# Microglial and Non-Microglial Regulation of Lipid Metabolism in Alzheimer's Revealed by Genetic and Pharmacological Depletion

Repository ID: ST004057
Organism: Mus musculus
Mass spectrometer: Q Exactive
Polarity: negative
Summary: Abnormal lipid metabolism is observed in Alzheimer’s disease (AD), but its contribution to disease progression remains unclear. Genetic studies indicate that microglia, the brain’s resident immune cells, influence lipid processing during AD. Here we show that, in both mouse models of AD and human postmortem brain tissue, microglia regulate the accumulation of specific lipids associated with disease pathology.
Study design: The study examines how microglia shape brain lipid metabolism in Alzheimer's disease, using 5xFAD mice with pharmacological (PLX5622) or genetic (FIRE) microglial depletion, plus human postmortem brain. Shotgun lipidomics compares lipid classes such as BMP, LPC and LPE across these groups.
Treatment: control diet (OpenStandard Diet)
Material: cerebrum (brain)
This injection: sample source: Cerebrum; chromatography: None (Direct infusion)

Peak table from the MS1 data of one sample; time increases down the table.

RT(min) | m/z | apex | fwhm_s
0.67 | 645.910 | 2.5e4 | 4
0.70 | 876.621 | 2.6e4 | 9
0.70 | 685.515 | 2.1e4 | 4
0.70 | 593.492 | 2.1e4 | 4
0.70 | 701.440 | 1.9e4 | 5
0.70 | 852.573 | 1.8e4 | 4
0.71 | 736.986 | 6.1e4 | 4
0.71 | 859.427 | 5.6e4 | 11
0.71 | 812.536 | 4.7e4 | 12
0.71 | 821.854 | 4.4e4 | 10
0.71 | 601.950 | 3.1e4 | 13
0.71 | 851.429 | 2.8e4 | 12
0.71 | 818.839 | 2.7e4 | 20
0.71 | 800.542 | 2.6e4 | 9
0.71 | 642.447 | 2.5e4 | 8
0.71 | 713.492 | 2.3e4 | 3
0.71 | 647.463 | 2.2e4 | 4
0.71 | 582.516 | 2.1e4 | 3
0.72 | 718.464 | 6.0e4 | 16
0.72 | 974.916 | 5.9e4 | 5
0.72 | 786.391 | 5.5e4 | 10
0.72 | 724.943 | 5.4e4 | 8
0.72 | 800.931 | 5.4e4 | 10
0.72 | 866.502 | 5.3e4 | 7
0.72 | 640.946 | 5.2e4 | 4
0.72 | 782.432 | 5.0e4 | 11
0.72 | 574.955 | 5.0e4 | 13
0.72 | 750.934 | 4.9e4 | 13
0.72 | 739.380 | 4.7e4 | 10
0.72 | 684.942 | 4.7e4 | 8
0.72 | 924.923 | 4.7e4 | 17
0.72 | 759.433 | 4.7e4 | 18
0.72 | 577.453 | 4.6e4 | 6
0.72 | 587.502 | 4.5e4 | 9
0.72 | 683.307 | 4.4e4 | 10
0.72 | 678.906 | 4.2e4 | 11
0.72 | 795.548 | 4.1e4 | 4
0.72 | 692.444 | 3.6e4 | 3
0.72 | 678.463 | 3.4e4 | 5
0.72 | 993.421 | 3.3e4 | 10
0.72 | 907.924 | 3.3e4 | 14
0.72 | 893.932 | 3.3e4 | 15
0.72 | 630.958 | 3.3e4 | 13
0.72 | 733.934 | 3.2e4 | 16
0.72 | 659.450 | 3.2e4 | 18
0.72 | 710.372 | 3.1e4 | 8
0.72 | 593.950 | 3.0e4 | 7
0.72 | 976.926 | 3.0e4 | 4
0.72 | 613.539 | 3.0e4 | 4
0.72 | 672.879 | 2.9e4 | 11
0.72 | 679.358 | 2.8e4 | 23
0.72 | 867.929 | 2.6e4 | 7
0.72 | 569.308 | 2.6e4 | 4
0.72 | 675.398 | 2.5e4 | 4
0.72 | 613.268 | 2.3e4 | 5
0.72 | 677.447 | 2.3e4 | 8
0.72 | 793.937 | 2.3e4 | 5
0.72 | 575.465 | 2.2e4 | 15
0.72 | 770.504 | 2.2e4 | 12
0.72 | 729.560 | 2.1e4 | 9
0.72 | 922.919 | 2.0e4 | 8
0.72 | 821.543 | 1.9e4 | 6
0.72 | 575.955 | 5.6e4 | 10
0.72 | 798.536 | 5.4e4 | 15
0.72 | 959.923 | 4.4e4 | 10
0.72 | 883.924 | 4.1e4 | 6
0.72 | 628.909 | 3.8e4 | 5
0.72 | 656.941 | 3.6e4 | 12
0.72 | 842.427 | 3.5e4 | 6
0.72 | 559.455 | 3.3e4 | 13
0.72 | 668.444 | 3.1e4 | 7
0.72 | 568.450 | 2.7e4 | 14
0.72 | 742.441 | 2.7e4 | 10
0.72 | 701.539 | 2.1e4 | 4
0.73 | 723.476 | 2.8e4 | 14
0.73 | 828.896 | 2.3e4 | 11
0.74 | 834.485 | 2.3e4 | 10
0.74 | 743.941 | 1.8e4 | 6
0.75 | 708.944 | 3.9e4 | 7
0.75 | 801.433 | 2.4e4 | 7
0.75 | 584.474 | 2.0e4 | 9
0.77 | 608.283 | 3.5e4 | 12
0.78 | 990.922 | 5.6e4 | 3
0.78 | 767.936 | 4.6e4 | 40
0.78 | 686.855 | 4.5e4 | 21
0.78 | 943.425 | 4.0e4 | 11
0.78 | 975.419 | 2.9e4 | 8
0.78 | 563.955 | 2.6e4 | 13
0.78 | 646.360 | 2.5e4 | 8
0.78 | 751.503 | 2.3e4 | 6
0.78 | 791.937 | 6.0e4 | 16
0.78 | 710.444 | 5.3e4 | 10
0.78 | 812.541 | 4.7e4 | 7
0.78 | 740.940 | 4.3e4 | 10
0.78 | 861.892 | 3.2e4 | 14
0.78 | 970.937 | 3.0e4 | 8
0.78 | 954.839 | 2.9e4 | 10
0.78 | 768.528 | 2.8e4 | 10
0.78 | 811.895 | 2.8e4 | 5
0.78 | 595.913 | 2.7e4 | 18
0.78 | 593.407 | 2.2e4 | 3
0.78 | 600.510 | 2.2e4 | 4
0.78 | 860.433 | 1.9e4 | 6
0.78 | 925.425 | 1.9e4 | 8
0.78 | 827.941 | 1.7e4 | 6
0.78 | 651.947 | 1.6e4 | 4
0.79 | 976.421 | 4.5e4 | 10
0.79 | 782.495 | 2.8e4 | 5
0.79 | 838.539 | 2.2e4 | 3
0.79 | 775.437 | 1.6e4 | 8
0.81 | 745.904 | 1.8e4 | 6
0.82 | 774.935 | 5.7e4 | 9
0.82 | 674.942 | 3.6e4 | 5
0.82 | 734.939 | 3.3e4 | 17
0.82 | 627.357 | 2.3e4 | 9
0.82 | 553.209 | 2.3e4 | 6
0.82 | 976.782 | 2.2e4 | 12
0.82 | 723.476 | 2.0e4 | 3
0.82 | 940.924 | 2.0e4 | 7
0.82 | 994.881 | 1.9e4 | 4
0.82 | 889.482 | 1.6e4 | 5
0.82 | 790.479 | 1.5e4 | 7
0.83 | 760.440 | 5.9e4 | 3
0.83 | 634.946 | 5.8e4 | 17
0.83 | 776.939 | 5.7e4 | 7
0.83 | 600.944 | 5.7e4 | 16
0.83 | 791.935 | 5.6e4 | 5
0.83 | 787.852 | 5.6e4 | 14
0.83 | 756.934 | 5.2e4 | 20
0.83 | 850.927 | 5.1e4 | 15
0.83 | 916.849 | 5.0e4 | 3
0.83 | 817.932 | 4.8e4 | 5
0.83 | 583.471 | 4.7e4 | 9
0.83 | 842.588 | 4.4e4 | 9
0.83 | 710.431 | 4.4e4 | 23
0.83 | 957.921 | 4.4e4 | 7
0.83 | 783.930 | 4.2e4 | 9
0.83 | 555.206 | 4.2e4 | 6
0.83 | 627.450 | 4.0e4 | 17
0.83 | 834.948 | 3.7e4 | 15
0.83 | 960.932 | 3.6e4 | 16
0.83 | 867.929 | 3.4e4 | 5
0.83 | 941.802 | 3.4e4 | 30
0.83 | 806.931 | 3.1e4 | 26
0.83 | 917.925 | 3.0e4 | 10
0.83 | 761.898 | 2.9e4 | 9
0.83 | 578.913 | 2.9e4 | 6
0.83 | 938.831 | 2.9e4 | 21
0.83 | 585.451 | 2.7e4 | 30
0.83 | 651.133 | 2.7e4 | 18
0.83 | 842.428 | 2.6e4 | 16
0.83 | 713.491 | 2.5e4 | 4
0.83 | 850.548 | 2.5e4 | 8
0.83 | 906.925 | 2.5e4 | 10
0.83 | 588.322 | 2.1e4 | 5
0.83 | 639.461 | 2.1e4 | 4
0.83 | 588.505 | 2.1e4 | 7
0.83 | 808.664 | 2.0e4 | 6
0.83 | 560.474 | 2.0e4 | 4
0.83 | 651.443 | 2.0e4 | 6
0.83 | 623.295 | 1.9e4 | 2
0.83 | 611.560 | 1.8e4 | 6
0.83 | 710.947 | 1.7e4 | 5
0.84 | 566.952 | 4.5e4 | 14
0.84 | 569.242 | 3.1e4 | 23
0.84 | 555.440 | 2.9e4 | 25
0.86 | 919.940 | 1.4e4 | 3
0.89 | 784.985 | 2.2e4 | 6
0.89 | 677.447 | 2.1e4 | 5
0.89 | 618.447 | 2.1e4 | 8
0.89 | 746.485 | 1.7e4 | 3
0.90 | 645.910 | 2.8e4 | 13
0.90 | 807.931 | 2.3e4 | 17
0.90 | 727.000 | 1.9e4 | 2
0.90 | 723.514 | 1.6e4 | 3
0.90 | 581.965 | 1.4e4 | 4
0.91 | 593.950 | 2.3e4 | 8
0.91 | 643.947 | 2.2e4 | 9
0.92 | 768.528 | 2.1e4 | 3
0.92 | 642.447 | 2.0e4 | 4
0.92 | 874.604 | 1.5e4 | 4
0.97 | 812.540 | 4.3e4 | 5
0.97 | 559.455 | 2.7e4 | 7
0.97 | 623.571 | 2.6e4 | 3
0.97 | 562.518 | 2.2e4 | 5
0.97 | 800.542 | 1.9e4 | 9
0.97 | 790.479 | 1.7e4 | 5
0.98 | 621.450 | 2.0e4 | 4
0.99 | 973.548 | 5.8e4 | 7
0.99 | 704.405 | 5.3e4 | 8
0.99 | 791.936 | 5.2e4 | 5
0.99 | 788.522 | 4.2e4 | 7
0.99 | 942.421 | 4.1e4 | 11
0.99 | 655.308 | 4.0e4 | 7
0.99 | 761.898 | 3.7e4 | 7
0.99 | 889.482 | 3.5e4 | 9
0.99 | 568.450 | 3.4e4 | 4
0.99 | 685.319 | 3.3e4 | 4
0.99 | 586.323 | 3.2e4 | 6
0.99 | 728.903 | 3.0e4 | 36
0.99 | 779.576 | 2.9e4 | 5
0.99 | 777.361 | 2.8e4 | 10
0.99 | 589.460 | 2.8e4 | 6
0.99 | 701.540 | 2.7e4 | 16
0.99 | 734.416 | 2.6e4 | 13
0.99 | 710.948 | 2.4e4 | 5
0.99 | 861.231 | 2.4e4 | 3
0.99 | 646.360 | 2.2e4 | 6
0.99 | 583.331 | 2.2e4 | 6
0.99 | 606.887 | 2.2e4 | 7
0.99 | 747.495 | 2.1e4 | 3
0.99 | 838.539 | 2.1e4 | 8
1.00 | 658.937 | 5.6e4 | 8
1.00 | 576.447 | 5.3e4 | 7
1.00 | 571.289 | 4.4e4 | 3
1.00 | 812.443 | 4.3e4 | 8
1.00 | 639.461 | 3.2e4 | 7
1.00 | 818.839 | 3.1e4 | 10
1.00 | 558.312 | 1.9e4 | 4
1.03 | 722.338 | 5.0e4 | 4
1.03 | 724.498 | 4.8e4 | 4
1.03 | 553.279 | 4.7e4 | 8
1.03 | 685.516 | 4.0e4 | 4
1.03 | 723.476 | 3.6e4 | 7
1.03 | 672.505 | 3.0e4 | 14
1.03 | 703.516 | 2.7e4 | 6
1.03 | 718.401 | 2.4e4 | 6
1.03 | 843.456 | 2.4e4 | 10
1.03 | 860.434 | 2.3e4 | 6
1.04 | 812.540 | 5.2e4 | 3
1.04 | 784.547 | 5.0e4 | 6
1.04 | 802.406 | 4.6e4 | 5
1.04 | 768.954 | 4.6e4 | 4
1.04 | 813.547 | 4.5e4 | 6
1.04 | 836.942 | 3.9e4 | 7
1.04 | 821.514 | 3.9e4 | 3
1.04 | 833.927 | 3.9e4 | 8
1.04 | 829.461 | 3.9e4 | 9
1.04 | 811.895 | 3.7e4 | 7
1.04 | 599.319 | 3.6e4 | 4
1.04 | 770.950 | 3.6e4 | 5
1.04 | 623.466 | 3.2e4 | 6
1.04 | 678.462 | 3.1e4 | 6
1.04 | 988.841 | 3.1e4 | 13
1.04 | 551.954 | 3.0e4 | 35
1.04 | 602.426 | 3.0e4 | 4
1.04 | 571.350 | 2.8e4 | 25
1.04 | 642.447 | 2.8e4 | 5
1.05 | 722.511 | 6.1e4 | 3
1.05 | 956.921 | 5.7e4 | 3
1.05 | 976.422 | 5.7e4 | 4
1.05 | 840.563 | 5.6e4 | 3
1.05 | 893.429 | 5.5e4 | 6
1.05 | 566.440 | 5.3e4 | 3
1.05 | 968.941 | 5.3e4 | 3
1.05 | 567.434 | 5.2e4 | 8
1.05 | 791.937 | 5.2e4 | 4
1.05 | 924.922 | 5.1e4 | 6
1.05 | 716.521 | 5.0e4 | 3
1.05 | 559.471 | 5.0e4 | 5
1.05 | 587.502 | 5.0e4 | 4
1.05 | 754.572 | 5.0e4 | 3
1.05 | 879.603 | 4.9e4 | 9
1.05 | 684.942 | 4.9e4 | 3
1.05 | 744.552 | 4.7e4 | 4
1.05 | 747.477 | 4.6e4 | 8
1.05 | 650.401 | 4.6e4 | 6
1.05 | 992.416 | 4.6e4 | 3
1.05 | 769.500 | 4.5e4 | 7
1.05 | 585.486 | 4.5e4 | 9
1.05 | 808.664 | 4.3e4 | 6
1.05 | 892.423 | 3.8e4 | 5
1.05 | 900.922 | 3.7e4 | 6
1.05 | 840.932 | 3.7e4 | 5
1.05 | 780.949 | 3.6e4 | 7
1.05 | 826.676 | 3.6e4 | 3
1.05 | 892.616 | 3.4e4 | 14
1.05 | 806.545 | 3.3e4 | 7
1.05 | 778.899 | 3.1e4 | 17
1.05 | 807.499 | 3.0e4 | 4
1.05 | 970.936 | 3.0e4 | 7
1.05 | 608.941 | 3.0e4 | 7
1.05 | 856.568 | 2.7e4 | 16
1.05 | 659.548 | 2.7e4 | 16
1.05 | 800.542 | 2.6e4 | 6
1.05 | 595.914 | 2.4e4 | 12
1.05 | 821.542 | 2.3e4 | 4
1.05 | 683.499 | 2.2e4 | 7
1.05 | 922.919 | 2.2e4 | 13
1.06 | 789.475 | 6.0e4 | 4
1.06 | 824.934 | 5.9e4 | 8
1.06 | 862.604 | 5.9e4 | 8
1.06 | 700.937 | 5.9e4 | 3
1.06 | 604.324 | 5.9e4 | 7
1.06 | 733.413 | 5.8e4 | 7
1.06 | 700.525 | 5.8e4 | 7
1.06 | 913.528 | 5.8e4 | 4
1.06 | 886.604 | 5.8e4 | 9
1.06 | 859.471 | 5.5e4 | 7
1.06 | 749.493 | 5.5e4 | 6
1.06 | 730.546 | 5.3e4 | 7
1.06 | 997.825 | 5.2e4 | 5
1.06 | 784.484 | 4.8e4 | 4
1.06 | 584.416 | 4.7e4 | 4
1.06 | 727.508 | 4.7e4 | 8
1.06 | 993.422 | 4.7e4 | 3
1.06 | 607.471 | 4.4e4 | 7
1.06 | 933.920 | 4.3e4 | 3
1.06 | 618.329 | 4.2e4 | 8
1.06 | 674.942 | 4.2e4 | 3
1.06 | 613.300 | 4.1e4 | 7
1.06 | 824.659 | 4.1e4 | 4
1.06 | 876.621 | 4.0e4 | 3
1.06 | 713.492 | 4.0e4 | 3
1.06 | 720.516 | 3.8e4 | 10
1.06 | 655.549 | 3.7e4 | 8
1.06 | 613.539 | 3.6e4 | 6
1.06 | 841.500 | 3.6e4 | 4
1.06 | 593.492 | 3.5e4 | 15
1.06 | 782.495 | 3.3e4 | 6
1.06 | 783.436 | 3.3e4 | 4
1.06 | 806.931 | 3.1e4 | 10
1.06 | 758.578 | 3.1e4 | 4
1.06 | 815.419 | 3.0e4 | 4
1.06 | 553.209 | 2.9e4 | 9
1.06 | 585.507 | 2.9e4 | 4
1.06 | 861.892 | 2.9e4 | 7
1.06 | 785.700 | 2.9e4 | 4
1.06 | 588.322 | 2.8e4 | 4
1.06 | 569.308 | 2.7e4 | 6
1.06 | 659.449 | 2.7e4 | 4
1.06 | 852.573 | 2.2e4 | 5
1.09 | 608.283 | 5.4e4 | 2
1.09 | 710.430 | 4.7e4 | 9
1.09 | 710.372 | 3.1e4 | 24
1.09 | 623.295 | 2.1e4 | 7
1.09 | 887.609 | 1.4e4 | 4
1.11 | 588.505 | 1.3e4 | 3
1.12 | 678.463 | 2.3e4 | 5
1.12 | 645.910 | 2.2e4 | 7
1.13 | 791.928 | 2.7e4 | 4
1.13 | 678.402 | 2.2e4 | 5
1.13 | 950.921 | 2.1e4 | 10
1.13 | 721.499 | 2.0e4 | 4
1.13 | 568.450 | 2.0e4 | 4
1.13 | 974.829 | 1.9e4 | 6
1.14 | 790.551 | 5.8e4 | 6
1.14 | 725.491 | 5.0e4 | 2
1.14 | 936.935 | 5.0e4 | 8
1.14 | 734.939 | 4.4e4 | 6
1.14 | 812.541 | 4.3e4 | 4
1.14 | 975.780 | 3.7e4 | 13
1.14 | 683.307 | 3.1e4 | 12
1.14 | 566.521 | 3.1e4 | 26
1.14 | 557.334 | 3.1e4 | 20
1.14 | 557.455 | 2.9e4 | 8
1.14 | 593.407 | 2.8e4 | 5
1.14 | 811.896 | 2.4e4 | 5
1.14 | 723.514 | 2.3e4 | 14
1.14 | 719.466 | 2.3e4 | 13
1.14 | 712.483 | 2.3e4 | 4
1.14 | 585.507 | 2.2e4 | 3
1.14 | 675.398 | 2.1e4 | 5
1.14 | 700.498 | 2.0e4 | 3
1.14 | 674.944 | 2.0e4 | 4
1.14 | 785.486 | 1.9e4 | 5
1.17 | 795.441 | 2.4e4 | 9
1.18 | 812.542 | 6.0e4 | 6
1.18 | 583.471 | 4.8e4 | 5
1.18 | 776.506 | 4.2e4 | 5
1.18 | 567.273 | 3.9e4 | 4
1.18 | 909.927 | 3.5e4 | 17
1.18 | 575.466 | 2.9e4 | 15
1.18 | 642.447 | 2.7e4 | 5
1.18 | 585.310 | 2.1e4 | 6
1.18 | 983.916 | 2.1e4 | 3
1.18 | 840.932 | 2.0e4 | 12
1.18 | 937.805 | 1.7e4 | 6
1.19 | 750.481 | 3.8e4 | 18
1.19 | 942.419 | 3.2e4 | 7
1.19 | 842.427 | 2.9e4 | 5
1.19 | 573.274 | 2.8e4 | 9
1.19 | 643.947 | 2.7e4 | 3
1.19 | 810.437 | 2.7e4 | 6
1.19 | 783.930 | 2.6e4 | 4
1.19 | 729.561 | 2.5e4 | 7
1.19 | 719.398 | 2.3e4 | 4
1.19 | 601.950 | 2.2e4 | 9
1.19 | 608.941 | 2.0e4 | 2
1.19 | 586.323 | 1.9e4 | 8
1.19 | 634.335 | 1.9e4 | 4
1.19 | 827.941 | 1.8e4 | 7
1.19 | 664.425 | 1.4e4 | 4
1.20 | 860.589 | 3.9e4 | 4
1.20 | 772.484 | 3.7e4 | 7
1.20 | 555.440 | 3.6e4 | 12
1.20 | 993.925 | 3.1e4 | 8
1.20 | 830.532 | 2.9e4 | 5
1.20 | 824.660 | 2.9e4 | 6
1.20 | 900.923 | 2.8e4 | 16
